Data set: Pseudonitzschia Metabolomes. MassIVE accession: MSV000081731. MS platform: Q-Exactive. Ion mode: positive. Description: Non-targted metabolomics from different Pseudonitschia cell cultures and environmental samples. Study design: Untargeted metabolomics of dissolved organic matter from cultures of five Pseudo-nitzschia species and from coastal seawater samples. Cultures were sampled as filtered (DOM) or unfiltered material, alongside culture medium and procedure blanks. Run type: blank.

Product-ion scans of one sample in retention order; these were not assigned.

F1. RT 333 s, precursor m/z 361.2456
85.101 [19]
102.953 [19]
104.968 [140]
122.979 [123]
361.245 [999]

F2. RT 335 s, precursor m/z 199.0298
78.997 [44]
97.008 [192]
106.992 [436]
125.003 [999]
130.008 [25]
148.019 [44]
158.003 [454]
176.014 [277]

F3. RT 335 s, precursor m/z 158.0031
78.997 [84]
97.008 [455]
106.992 [394]
120.024 [23]
125.003 [999]
130.008 [27]
148.019 [47]

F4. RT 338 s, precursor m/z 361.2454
85.101 [20]
102.952 [15]
104.968 [115]
122.979 [120]
361.245 [999]

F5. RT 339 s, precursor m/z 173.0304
97.008 [26]
99.003 [119]
122.019 [666]
132.004 [207]
145.035 [27]
150.014 [999]
173.030 [49]

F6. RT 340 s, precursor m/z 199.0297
78.997 [38]
97.008 [189]
106.992 [417]
125.003 [999]
130.008 [27]
148.019 [44]
158.003 [448]
176.014 [300]

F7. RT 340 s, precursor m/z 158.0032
78.997 [91]
97.008 [462]
106.992 [405]
120.024 [23]
125.003 [999]
130.008 [26]
148.019 [45]

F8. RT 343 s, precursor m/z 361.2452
85.101 [29]
102.952 [16]
104.968 [140]
122.979 [125]
361.245 [999]

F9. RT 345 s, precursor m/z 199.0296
78.997 [37]
97.008 [190]
106.992 [420]
125.003 [999]
130.008 [26]
148.019 [48]
158.003 [448]
176.014 [294]

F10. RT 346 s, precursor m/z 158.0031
78.997 [73]
97.008 [451]
106.992 [384]
120.024 [23]
125.003 [999]
130.008 [31]
148.019 [48]

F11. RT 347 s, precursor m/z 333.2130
80.948 [7]
83.085 [7]
85.101 [11]
104.968 [156]
118.108 [6]
122.979 [125]
166.165 [7]
225.139 [7]
296.224 [7]
333.213 [999]

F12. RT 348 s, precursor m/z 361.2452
85.101 [25]
102.952 [12]
104.968 [114]
122.979 [112]
361.245 [999]

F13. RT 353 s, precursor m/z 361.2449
85.101 [23]
102.952 [16]
104.968 [130]
122.979 [117]
361.245 [999]

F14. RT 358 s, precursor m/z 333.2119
80.948 [7]
85.101 [16]
102.952 [16]
104.968 [104]
119.087 [7]
122.979 [130]
311.856 [8]
333.213 [999]

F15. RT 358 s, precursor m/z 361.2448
85.101 [24]
102.952 [14]
104.968 [130]
122.979 [115]
129.018 [11]
361.245 [999]

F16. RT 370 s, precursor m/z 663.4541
327.078 [207]
383.141 [399]
439.204 [610]
495.266 [999]
522.458 [44]
551.330 [357]
607.392 [193]

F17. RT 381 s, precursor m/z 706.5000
327.078 [123]
383.141 [269]
439.203 [556]
495.266 [999]
551.329 [458]
607.392 [473]
663.455 [295]

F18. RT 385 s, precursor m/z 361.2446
75.088 [8]
85.101 [15]
104.968 [129]
122.979 [108]
131.100 [9]
222.244 [10]
244.158 [9]
313.019 [10]
361.245 [999]

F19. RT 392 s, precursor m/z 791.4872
91.039 [22]
97.029 [22]
285.243 [42]
469.280 [125]
495.292 [208]
723.503 [999]

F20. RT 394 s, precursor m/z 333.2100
80.072 [9]
80.948 [15]
85.101 [11]
104.968 [160]
122.979 [128]
252.897 [10]
333.213 [999]

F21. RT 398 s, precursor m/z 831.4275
163.838 [35]
270.986 [151]
329.028 [206]
555.223 [381]
603.223 [357]
607.161 [47]
831.432 [999]

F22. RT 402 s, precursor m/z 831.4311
270.985 [64]
273.178 [37]
288.997 [36]
310.210 [34]
321.181 [40]
329.027 [162]
419.866 [36]
555.221 [310]
603.220 [286]
831.432 [999]

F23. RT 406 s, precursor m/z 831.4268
270.985 [49]
321.179 [39]
329.029 [142]
352.343 [41]
435.751 [33]
555.221 [266]
603.223 [253]
796.070 [38]
831.432 [999]

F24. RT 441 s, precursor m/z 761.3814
226.951 [55]
291.192 [77]
313.274 [180]
321.204 [198]
449.115 [88]
521.383 [72]
603.460 [288]
633.468 [172]
682.814 [56]
761.383 [999]

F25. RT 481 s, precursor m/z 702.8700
90.977 [409]
158.964 [613]
226.952 [999]
294.938 [49]
362.926 [197]
430.914 [20]

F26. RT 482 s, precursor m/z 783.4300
91.965 [16]
270.987 [133]
273.180 [78]
288.995 [18]
329.028 [180]
365.864 [18]
555.222 [559]
590.309 [19]
632.148 [19]
783.430 [999]

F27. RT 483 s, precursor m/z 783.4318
125.936 [13]
196.234 [13]
253.018 [13]
270.986 [122]
273.181 [72]
288.995 [26]
329.028 [207]
353.983 [13]
555.221 [629]
783.431 [999]

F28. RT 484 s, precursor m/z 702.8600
90.977 [364]
158.964 [443]
226.952 [999]
294.939 [46]
362.927 [170]
430.916 [37]

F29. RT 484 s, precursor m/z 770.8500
90.977 [276]
158.964 [360]
226.952 [999]
294.939 [56]
362.927 [208]
430.914 [78]

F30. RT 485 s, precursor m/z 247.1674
84.960 [29]
124.087 [999]
148.088 [32]
182.956 [102]
183.925 [99]
185.940 [33]
200.967 [64]
211.921 [29]
223.930 [355]
247.167 [38]

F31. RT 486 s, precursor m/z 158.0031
78.997 [184]
97.008 [454]
106.992 [605]
125.003 [999]
130.008 [22]
148.019 [27]
158.003 [23]

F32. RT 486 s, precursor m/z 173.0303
80.993 [25]
99.003 [125]
104.009 [35]
122.019 [736]
132.004 [283]
150.014 [999]
173.030 [21]

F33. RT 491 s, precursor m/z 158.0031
78.997 [208]
97.008 [440]
106.992 [659]
125.003 [999]
158.003 [23]

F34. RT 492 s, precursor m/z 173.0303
80.993 [22]
97.008 [22]
99.003 [125]
104.009 [29]
122.019 [711]
132.004 [257]
150.014 [999]

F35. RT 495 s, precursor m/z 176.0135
78.997 [58]
97.008 [268]
106.992 [418]
125.003 [999]
130.008 [27]
138.034 [22]
148.019 [82]
158.003 [219]
166.029 [80]
176.014 [143]

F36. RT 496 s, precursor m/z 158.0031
78.997 [168]
97.008 [439]
106.992 [622]
125.003 [999]
158.003 [22]

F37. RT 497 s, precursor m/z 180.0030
97.991 [141]
113.964 [96]
116.002 [109]
131.974 [51]
153.979 [38]
156.987 [999]
174.985 [960]

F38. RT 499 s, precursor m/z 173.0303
97.008 [23]
99.003 [122]
104.009 [22]
122.019 [693]
132.004 [239]
150.014 [999]

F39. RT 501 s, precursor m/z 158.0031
78.997 [167]
97.008 [446]
106.992 [608]
125.003 [999]
158.003 [22]

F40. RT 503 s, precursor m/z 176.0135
78.997 [61]
97.008 [277]
106.992 [428]
125.003 [999]
130.008 [24]
148.019 [63]
158.003 [228]
166.029 [44]
176.014 [145]

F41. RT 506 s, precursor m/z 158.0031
78.997 [146]
97.008 [433]
106.992 [567]
125.003 [999]
158.003 [22]

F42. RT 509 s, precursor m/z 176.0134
78.997 [59]
97.008 [266]
106.992 [420]
125.003 [999]
130.008 [20]
148.019 [51]
158.003 [235]
166.029 [33]
176.014 [148]

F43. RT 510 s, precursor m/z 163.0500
97.008 [26]
116.966 [59]
122.019 [101]
138.034 [76]
139.982 [92]
140.030 [999]
163.046 [538]

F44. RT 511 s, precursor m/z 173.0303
97.008 [27]
99.003 [115]
122.019 [660]
132.004 [209]
149.941 [28]
150.014 [999]

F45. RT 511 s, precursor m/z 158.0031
78.997 [154]
97.008 [438]
106.992 [586]
125.003 [999]
158.003 [21]

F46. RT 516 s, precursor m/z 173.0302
97.008 [27]
99.003 [119]
122.019 [677]
132.004 [212]
149.940 [30]
150.014 [999]

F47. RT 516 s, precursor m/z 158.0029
78.997 [157]
97.008 [425]
106.992 [580]
125.003 [999]
158.003 [22]

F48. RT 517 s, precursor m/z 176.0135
78.997 [53]
97.008 [262]
106.992 [418]
125.003 [999]
148.018 [41]
158.003 [223]
166.029 [24]
176.013 [140]

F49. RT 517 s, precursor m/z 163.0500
80.945 [25]
97.008 [46]
116.966 [82]
120.024 [27]
122.019 [127]
138.034 [78]
139.982 [135]
140.030 [999]
163.046 [513]

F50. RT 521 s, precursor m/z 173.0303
97.008 [26]
99.003 [118]
122.019 [676]
132.004 [202]
149.941 [33]
150.014 [999]

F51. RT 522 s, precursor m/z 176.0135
78.997 [57]
97.008 [265]
106.992 [426]
125.003 [999]
130.008 [21]
148.018 [42]
158.003 [228]
166.029 [21]
176.013 [146]

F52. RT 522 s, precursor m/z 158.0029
78.997 [162]
97.008 [436]
106.992 [567]
125.002 [999]
158.003 [23]

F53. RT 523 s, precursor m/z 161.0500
97.008 [60]
120.024 [103]
137.990 [150]
138.034 [999]
161.050 [194]

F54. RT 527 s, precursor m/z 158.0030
78.997 [143]
97.008 [440]
106.992 [551]
125.002 [999]
158.003 [22]

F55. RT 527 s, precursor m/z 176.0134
78.997 [56]
97.008 [268]
106.992 [421]
125.003 [999]
148.018 [39]
158.003 [242]
176.013 [148]

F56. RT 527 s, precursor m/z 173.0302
97.008 [28]
99.003 [114]
122.019 [656]
132.004 [203]
149.941 [34]
150.014 [999]

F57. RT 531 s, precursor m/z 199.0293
78.997 [40]
97.008 [189]
106.992 [423]
125.003 [999]
158.003 [430]
175.985 [35]
176.014 [280]
186.978 [33]
188.973 [204]
196.962 [65]

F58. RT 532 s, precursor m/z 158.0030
78.997 [140]
97.008 [427]
106.992 [545]
125.002 [999]
158.003 [22]

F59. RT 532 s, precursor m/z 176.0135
78.997 [50]
97.008 [253]
106.992 [408]
125.003 [999]
148.018 [34]
158.003 [229]
176.013 [146]

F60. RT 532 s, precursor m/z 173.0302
97.008 [26]
99.003 [115]
122.019 [653]
132.004 [188]
149.941 [37]
150.014 [999]

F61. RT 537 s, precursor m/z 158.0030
78.997 [148]
97.008 [434]
106.992 [562]
125.003 [999]
158.003 [21]

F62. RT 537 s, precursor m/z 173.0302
97.008 [25]
99.003 [111]
122.019 [647]
132.004 [191]
149.941 [46]
150.014 [999]

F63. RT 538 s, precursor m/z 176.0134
78.997 [50]
97.008 [259]
106.992 [416]
125.003 [999]
148.019 [37]
158.003 [227]
176.013 [144]
